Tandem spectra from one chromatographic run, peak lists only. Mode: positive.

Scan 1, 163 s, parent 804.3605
514.2063   18
515.2064   5
540.2065   8
542.2017   100
543.2047   28
544.2062   6
560.2125   9
802.3603   4
804.3610   50

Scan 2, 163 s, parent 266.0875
100.9940   7
103.0252   13
120.0537   100
121.0569   8
156.0574   5
184.0564   5
202.0672   19

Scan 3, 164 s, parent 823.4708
86.0292   17
131.0556   13
203.0833   30
263.1454   14
289.1628   12
447.2384   17
494.2122   13
507.2974   32
508.2982   10
561.3121   28
562.3112   10
709.4028   9
820.4852   8
823.4678   100

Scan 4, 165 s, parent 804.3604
514.2057   18
515.2075   5
540.2052   7
542.2013   100
543.2039   28
544.2053   6
560.2126   9
804.3603   56

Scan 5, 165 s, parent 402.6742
69.0357   53
79.0221   31
97.0349   74
114.0280   29
131.0552   42
252.0280   35
253.0486   44
254.0533   32
255.0648   100
256.0533   46
263.1450   34
350.1060   30
352.1221   42
401.1649   37

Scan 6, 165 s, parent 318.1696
86.0647   51
103.0250   26
110.0428   41
124.0603   40
146.0357   37
152.0580   38
168.0377   53
169.0611   23
170.0707   50
183.0615   69
188.0501   100
229.1155   41
260.0883   36
303.0550   30

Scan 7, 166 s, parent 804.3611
514.2062   24
515.2080   6
540.2051   7
542.2014   100
543.2043   28
544.2062   5
560.2125   10
804.3608   44

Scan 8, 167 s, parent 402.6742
86.0646   65
116.0439   53
120.0535   46
129.0769   46
143.0931   59
168.0380   68
169.0447   45
182.0535   90
183.0622   67
184.0704   74
185.0752   54
246.1173   45
255.0791   100
258.1458   55

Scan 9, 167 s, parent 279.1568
86.0655   47
91.0232   21
120.0539   100
127.0063   40
152.0479   21
155.0462   33
161.0376   24
163.0621   20
168.0374   29
173.0602   28
183.0631   19
185.0777   23
191.0517   26
217.0871   18

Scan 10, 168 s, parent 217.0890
83.0173   53
99.0139   5
101.0303   21
111.0162   91
113.0323   20
127.0494   18
129.0289   5
137.0349   6
155.0470   100
156.0512   6
173.0593   46
187.0641   5
215.1003   12
217.0885   7

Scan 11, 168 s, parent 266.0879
100.9942   8
103.0251   14
120.0538   100
121.0563   9
156.0570   5
174.0703   6
202.0670   18

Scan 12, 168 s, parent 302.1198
109.0478   21
110.0551   11
126.0110   7
136.9918   17
151.0091   5
166.0215   7
167.0286   17
168.0370   100
169.0401   9
183.0620   5
286.0883   4
287.0953   75
288.0985   11
302.1197   15

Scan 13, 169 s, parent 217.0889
83.0174   51
91.0237   6
99.0133   8
101.0298   20
111.0162   67
113.0317   24
127.0490   18
128.0361   5
137.0347   7
141.0434   10
155.0465   100
156.0500   6
173.0593   39
217.0875   4

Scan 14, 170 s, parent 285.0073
65.0043   4
86.0652   5
92.0189   68
108.0159   100
109.0189   4
110.0318   7
129.9904   8
155.9879   78
156.0900   5
156.9911   4
212.1092   5

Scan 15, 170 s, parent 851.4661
131.0553   21
213.0685   22
231.0806   41
263.1456   21
345.1556   14
375.2155   10
393.2274   11
475.2363   16
507.2987   100
508.3018   25
589.3066   20
737.3961   13
833.4547   8
851.4649   67

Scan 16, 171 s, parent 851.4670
131.0560   20
213.0690   11
231.0812   22
263.1460   16
345.1555   11
375.2147   8
393.2281   9
475.2370   10
507.2993   49
508.3026   14
589.3080   18
607.3191   10
737.3963   9
851.4662   100

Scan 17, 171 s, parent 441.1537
127.0062   4
184.0698   100
185.0733   13
186.0667   5
214.0682   14
244.0277   6
277.1080   4
338.0857   55
339.0889   13
397.1617   25
398.1637   6

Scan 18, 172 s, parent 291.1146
94.0345   12
120.0540   25
134.0452   6
168.0361   8
221.0431   7
234.0513   6
235.0605   8
243.1079   18
247.0619   6
261.0659   33
275.0826   56
276.0901   100
277.0908   13
291.1138   58

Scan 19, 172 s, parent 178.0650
91.0236   100
92.0269   4
94.0223   5
103.0254   5
117.0303   13
118.0378   73
119.0424   7
122.0577   12

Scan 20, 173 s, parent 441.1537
86.0657   6
127.0062   6
168.0380   5
183.0612   5
184.0698   100
185.0740   17
186.0653   5
214.0679   16
235.0438   29
244.0288   6
338.0858   48
339.0901   12
397.1621   21
398.1627   6

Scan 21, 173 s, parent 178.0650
91.0236   100
92.0266   7
94.0221   9
95.0264   5
103.0259   10
105.0407   5
109.0474   5
117.0301   21
118.0377   68
120.0543   4
122.0570   31
135.0667   7

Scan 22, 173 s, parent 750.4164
113.0431   5
131.0563   9
224.0855   5
242.0978   100
243.0996   12
263.1459   19
356.1720   6
486.2520   5
504.2620   10
618.3338   17
619.3378   6
636.3472   10
732.4045   6
750.4160   20

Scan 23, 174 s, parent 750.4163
113.0435   10
114.0267   6
131.0560   20
242.0979   100
243.1008   13
263.1461   21
375.2154   7
489.2858   7
504.2649   11
507.2979   9
618.3334   14
619.3422   7
636.3456   9
750.4136   20

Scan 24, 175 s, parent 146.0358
65.0046   4
89.0069   5
90.0164   6
91.0235   100
92.0264   6
117.0298   65
118.0377   76
119.0410   7

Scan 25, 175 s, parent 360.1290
109.0478   25
110.0544   10
127.0065   7
166.0211   10
167.0288   48
168.0370   100
169.0397   10
183.0619   19
185.0766   7
215.0993   8
300.1039   8
345.1045   84
346.1064   14
360.1280   24

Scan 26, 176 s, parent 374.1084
120.9837   12
139.0255   7
182.0635   7
215.0461   15
243.0430   8
271.0396   100
272.0429   15
273.0383   5
330.1165   32
331.1197   5

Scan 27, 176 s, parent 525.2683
72.0472   21
146.0359   29
164.0484   28
174.1065   79
182.0605   20
218.1233   41
228.0851   21
245.1129   54
261.1090   32
270.0988   20
282.0994   23
369.1722   46
454.1921   100
455.1952   28

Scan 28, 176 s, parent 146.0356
84.0144   4
90.0118   4
91.0235   100
92.0270   7
117.0304   59
118.0380   73
119.0412   8

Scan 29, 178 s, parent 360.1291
109.0476   32
110.0548   9
166.0215   10
167.0292   54
168.0370   100
169.0397   9
170.0333   6
183.0619   20
215.0996   6
231.1327   24
285.0807   7
345.1043   92
346.1085   16
360.1286   32

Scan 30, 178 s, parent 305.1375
70.0318   7
117.0427   6
118.0377   13
145.0414   10
158.0578   7
161.0373   10
168.0367   7
172.0544   9
190.0657   7
213.1206   11
224.0900   25
241.1176   100
242.1207   11
259.1298   7

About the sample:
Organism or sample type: Ampulloclitocybe clavipes
Acquired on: impact HD
Extract: methanol
Setting: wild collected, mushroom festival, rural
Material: mushroom fruiting body tissue
Data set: Mount Pisgah Mushrooms 2019 Samples
Repository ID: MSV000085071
